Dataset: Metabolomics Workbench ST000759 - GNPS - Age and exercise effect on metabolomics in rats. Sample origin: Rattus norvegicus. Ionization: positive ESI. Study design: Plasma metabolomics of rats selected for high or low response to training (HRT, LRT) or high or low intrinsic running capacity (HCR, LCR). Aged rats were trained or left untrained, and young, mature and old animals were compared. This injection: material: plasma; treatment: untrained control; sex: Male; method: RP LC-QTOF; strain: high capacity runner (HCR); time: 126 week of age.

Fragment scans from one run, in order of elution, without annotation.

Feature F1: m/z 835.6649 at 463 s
M/Z = 184.0729,652.5972,776.5905,835.6608
Int. = 0.8,11.3,20.8,100.0

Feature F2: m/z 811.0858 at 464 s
M/Z = 125.0018,184.0729,626.5744,626.5948,627.5255,627.5856,630.6180,749.5078,750.5717,751.5775,781.5749,784.5786,786.5966,792.6748,808.0676,808.5721
Int. = 3.9,72.0,6.4,3.9,5.0,67.1,6.3,3.4,11.9,100.0,4.4,3.7,9.2,22.3,8.1,6.9

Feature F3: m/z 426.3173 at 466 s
M/Z = 71.0837,88.1135,89.1175,97.1061,100.1118,102.1270,118.9188,136.9301,162.9472,184.0717,222.0169,222.0297,240.0349,240.1498,262.2515,264.2702,285.6837,374.3665,396.7713,404.3226,417.3122,426.3179
Int. = 1.5,1.3,0.9,1.0,4.2,0.8,3.0,1.2,10.5,4.0,2.2,3.0,0.8,1.2,0.8,8.2,1.3,1.0,2.0,0.7,19.0,100.0

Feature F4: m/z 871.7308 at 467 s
M/Z = 184.0738,813.6819,871.7363
Int. = 14.8,100.0,16.3

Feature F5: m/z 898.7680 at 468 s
M/Z = 184.0737,754.5488,754.5881,776.6057,781.5616,793.6741,810.5837,810.6139,811.5995,811.6339,811.6642,813.5930,813.6224,835.6673,836.6840,838.6193,838.6414,839.6574,840.6428,840.7272,857.6354,868.5947,868.6447,898.7691
Int. = 11.7,5.4,2.2,2.2,2.2,3.9,3.9,8.8,48.2,4.3,6.5,2.4,9.7,5.7,3.8,2.3,3.4,4.6,70.3,2.9,4.8,2.3,2.9,100.0

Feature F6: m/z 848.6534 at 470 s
M/Z = 184.0733,790.6292,848.6464
Int. = 11.7,57.5,100.0

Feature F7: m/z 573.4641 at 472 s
M/Z = 59.0648,556.4421,573.4614
Int. = 19.0,9.8,100.0

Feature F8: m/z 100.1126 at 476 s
M/Z = 53.0445,55.0575,83.0871,100.1144
Int. = 4.6,100.0,81.9,85.8

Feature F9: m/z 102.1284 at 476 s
M/Z = 57.0713,58.0687,60.0475,60.0840,74.0978,102.1279
Int. = 1.6,4.5,51.4,35.6,1.9,100.0

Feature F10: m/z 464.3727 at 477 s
M/Z = 74.0988,88.1133,171.1348,223.0712,341.0144,343.0125,381.1689,464.3707
Int. = 73.9,19.1,7.5,4.3,10.6,13.3,7.5,100.0

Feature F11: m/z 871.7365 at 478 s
M/Z = 184.0733,812.5674,813.5936,813.6816,871.7294
Int. = 13.3,3.4,4.2,100.0,32.6

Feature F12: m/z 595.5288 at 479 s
M/Z = 59.0627,236.2354,260.2473,264.2691,265.2614,282.2766,313.2704,339.2835,369.3499,370.3545,576.5555,577.5168,577.5834,595.5255
Int. = 4.7,8.9,5.0,8.8,9.4,3.9,23.5,19.6,19.3,26.3,5.6,100.0,37.8,68.1

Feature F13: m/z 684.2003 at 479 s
M/Z = 147.0639,207.0301,221.0817,225.0387,267.0053,281.0533,324.9805,341.0154,355.0691,400.9823,429.0894,445.1208,489.0561,651.1506,684.1992
Int. = 2.2,3.0,5.6,0.8,2.4,4.1,3.7,14.0,14.0,1.5,25.7,1.2,2.1,1.4,100.0

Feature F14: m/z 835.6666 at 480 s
M/Z = 184.0729,652.5959,776.5889,835.6603
Int. = 1.4,10.1,18.2,100.0

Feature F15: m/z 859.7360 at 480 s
M/Z = 184.0728,801.6796,859.7279
Int. = 16.5,100.0,22.4

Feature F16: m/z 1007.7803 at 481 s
M/Z = 413.2645,617.5086,1007.7745
Int. = 68.0,100.0,96.4

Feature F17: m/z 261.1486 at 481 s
M/Z = 98.9771,140.0013,141.0402,160.0308,160.0384,201.0994
Int. = 100.0,15.5,48.5,5.5,16.6,18.6

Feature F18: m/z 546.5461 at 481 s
M/Z = 89.0632,123.1186,133.0894,151.0968,253.1384,270.2811,333.3016,347.3286,487.2773,529.3672,546.5466
Int. = 5.8,1.0,2.5,30.9,2.0,6.6,8.0,2.3,2.1,12.5,100.0

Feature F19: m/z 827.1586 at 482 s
M/Z = 184.0731,437.1902,601.6018,612.6032,619.6152,640.5964,642.5762,643.6160,764.5865,766.5947,767.5787,767.5991,797.6061,797.6579,823.6722,827.1567
Int. = 9.1,1.3,1.0,1.5,4.7,16.8,2.6,1.6,12.1,1.2,2.9,7.1,1.2,2.4,12.6,100.0

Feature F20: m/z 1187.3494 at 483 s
M/Z = 59.0649,823.6556,823.6978,824.6399,824.6590,835.6787,876.6688,1127.5355,1127.5710,1127.5972,1127.6541,1183.5974,1187.3501
Int. = 2.2,3.0,3.3,1.4,3.6,1.9,1.0,0.5,0.5,1.6,0.5,1.1,100.0

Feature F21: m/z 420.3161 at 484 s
M/Z = 69.0759,88.1155,149.0236,150.0254,162.9429,162.9528,171.1346,222.0185,256.9406,284.9794,297.0197,313.0068,319.1955,325.0416,333.1855,337.1765,343.0500,362.1812,385.3467,403.1327,411.3121,420.3211
Int. = 1.7,10.3,5.9,4.9,2.4,3.8,9.8,2.2,6.4,5.0,5.1,28.6,3.6,38.4,5.4,3.6,5.5,5.7,18.5,7.0,35.3,100.0

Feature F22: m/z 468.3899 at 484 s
M/Z = 89.0617,133.0877,177.1142,283.1750,451.3473,451.3659,451.3907,468.3867
Int. = 9.1,10.1,4.1,47.6,4.2,6.6,3.3,100.0

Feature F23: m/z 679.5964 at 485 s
M/Z = 59.0630,379.2846,381.2884,490.4051,491.4092,580.5539,602.5747,603.5746,603.6022,661.6310,679.5941
Int. = 15.4,0.6,0.6,1.7,1.0,0.5,0.5,0.8,0.8,2.0,100.0

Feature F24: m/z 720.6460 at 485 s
M/Z = 83.0883,100.1129,184.0702,262.2559,313.1452,369.3476,369.3653,376.2209,579.5336,585.5619,602.5886,603.5902,621.5993,720.6456
Int. = 2.4,20.7,2.7,2.4,3.2,3.8,4.2,4.3,65.9,3.3,2.5,9.8,5.3,100.0

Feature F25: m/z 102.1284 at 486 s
M/Z = 58.0678,60.0478,60.0846,74.0998,102.1293
Int. = 4.1,57.3,34.9,2.2,100.0

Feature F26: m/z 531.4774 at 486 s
M/Z = 107.0496,119.0827,149.0581,167.0688,205.1213,219.1725,261.1387,273.1884,419.3497,475.3927,475.4218,475.4480,531.4713
Int. = 20.0,4.0,57.2,15.6,10.6,11.0,12.0,9.2,91.0,12.1,42.4,12.1,100.0

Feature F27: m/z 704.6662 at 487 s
M/Z = 59.0652,184.0760,184.0903,370.3553,628.6044,646.6216,704.6659
Int. = 7.7,4.0,0.5,1.5,2.4,1.0,100.0

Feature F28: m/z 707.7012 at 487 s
M/Z = 59.0629,88.1127,264.2625,590.5986,592.5794,602.5718,647.4810
Int. = 28.6,56.4,14.2,14.1,53.1,39.3,100.0

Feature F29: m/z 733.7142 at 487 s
M/Z = 88.1139,133.0863,177.1092,184.0702,185.0822,257.2463,262.2541,264.2659,313.2580,313.2719,314.2773,421.3281,477.3042,547.3234,548.3472,553.4740,592.5741,616.5979,628.5966,634.5983,646.6171,733.7111
Int. = 22.5,4.3,1.9,6.3,2.4,2.3,2.9,2.9,2.5,3.5,5.0,6.6,1.6,2.5,8.7,6.3,2.6,2.6,10.0,3.6,4.5,100.0

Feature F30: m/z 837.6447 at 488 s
M/Z = 184.0726,654.6093,778.6041
Int. = 5.6,56.5,100.0

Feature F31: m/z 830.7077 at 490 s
M/Z = 184.0732,185.0761,186.0782,264.2669,265.2647,491.2436,632.6506,640.6017,647.4889,647.5135,650.6381,650.6602,654.6003,668.6606,689.5718,689.5914,723.3510,762.6334,764.5875,771.4768,771.5060,772.6011,778.6105,778.6454,787.5529,787.5852,795.6561,810.5923,812.6923,813.6527,822.7179,823.6642,824.6631,825.6758,827.6440,827.9747
Int. = 68.2,15.5,9.6,6.1,5.9,4.5,4.1,8.2,8.1,12.2,36.6,7.5,10.3,91.9,5.3,4.8,14.1,4.5,39.1,9.5,18.8,8.4,25.8,7.9,15.1,14.4,5.7,4.6,26.6,6.9,13.9,100.0,7.0,7.0,4.6,7.0

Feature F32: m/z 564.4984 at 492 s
M/Z = 120.9841,123.0487,165.0537,221.1178,309.2806,361.1901,435.3427,491.3887,491.4163,519.4713,519.4849,519.5083,529.2675,534.2781,547.3463,547.3694,547.4786,564.5040
Int. = 6.2,15.2,95.7,25.0,6.6,33.7,97.5,33.1,100.0,12.8,4.3,8.5,12.9,17.3,8.7,13.1,90.2,99.9

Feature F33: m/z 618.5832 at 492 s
M/Z = 88.0763,88.1136,228.2648,228.2779,618.5814
Int. = 12.0,73.4,14.9,4.8,100.0

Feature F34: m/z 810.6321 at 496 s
M/Z = 184.0731,627.5284,669.6149,751.5206
Int. = 100.0,4.2,92.4,5.1

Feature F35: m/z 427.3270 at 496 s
M/Z = 86.0989,88.1125,102.1264,118.9174,121.1005,162.9445,162.9574,184.0739,185.1167,222.0275,262.9762,264.2676,286.6898,295.1989,297.2453,308.2196,337.8618,344.9814,383.1794,418.3184,427.3273
Int. = 1.3,0.8,0.9,2.5,0.9,7.5,2.2,2.9,7.4,6.3,3.4,13.3,2.4,1.4,1.9,1.0,1.0,2.1,1.7,24.8,100.0

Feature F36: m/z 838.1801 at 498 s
M/Z = 654.6157,655.6197,778.6069,779.6113,838.1808
Int. = 65.7,9.0,100.0,16.8,15.7

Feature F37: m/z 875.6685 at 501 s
M/Z = 184.0739,556.3364,654.6114,778.6059,788.6166,794.5740,816.1219,816.5998,816.7067,817.7025,834.6863,837.6754,844.6531,845.6627,853.6564,875.6695
Int. = 8.2,1.9,2.1,4.7,15.0,1.6,2.3,2.8,4.6,43.9,1.4,9.5,2.8,9.1,1.6,100.0

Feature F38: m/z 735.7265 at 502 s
M/Z = 88.1132,184.0694,264.2739,600.6019,618.6495,630.6142,630.6465,636.6152,636.6455,648.6031,648.6451,735.7295
Int. = 22.8,4.8,1.3,1.6,0.8,20.7,0.8,0.8,1.2,3.9,4.7,100.0

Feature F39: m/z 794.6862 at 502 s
M/Z = 132.1379,184.0708,264.2668,503.4152,577.5334,614.5982,614.6232,616.6374,632.6277,794.6822
Int. = 1.7,1.2,10.8,0.7,0.9,1.6,5.6,2.1,2.7,100.0

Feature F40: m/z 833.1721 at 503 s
M/Z = 184.0685,184.0773,356.0870,627.5278,632.6436,649.5001,649.5133,649.5248,649.5405,650.5213,773.1330,773.4764,773.5118,774.5032,778.5996,789.5815,791.5888,803.1247,828.5469,828.5784,828.5988,828.6952,829.7042,833.1620
Int. = 6.5,0.9,1.3,3.4,3.4,6.0,3.7,2.9,1.4,12.1,2.8,0.9,18.8,2.8,1.9,3.8,2.9,3.8,2.9,1.9,1.0,9.7,3.9,100.0
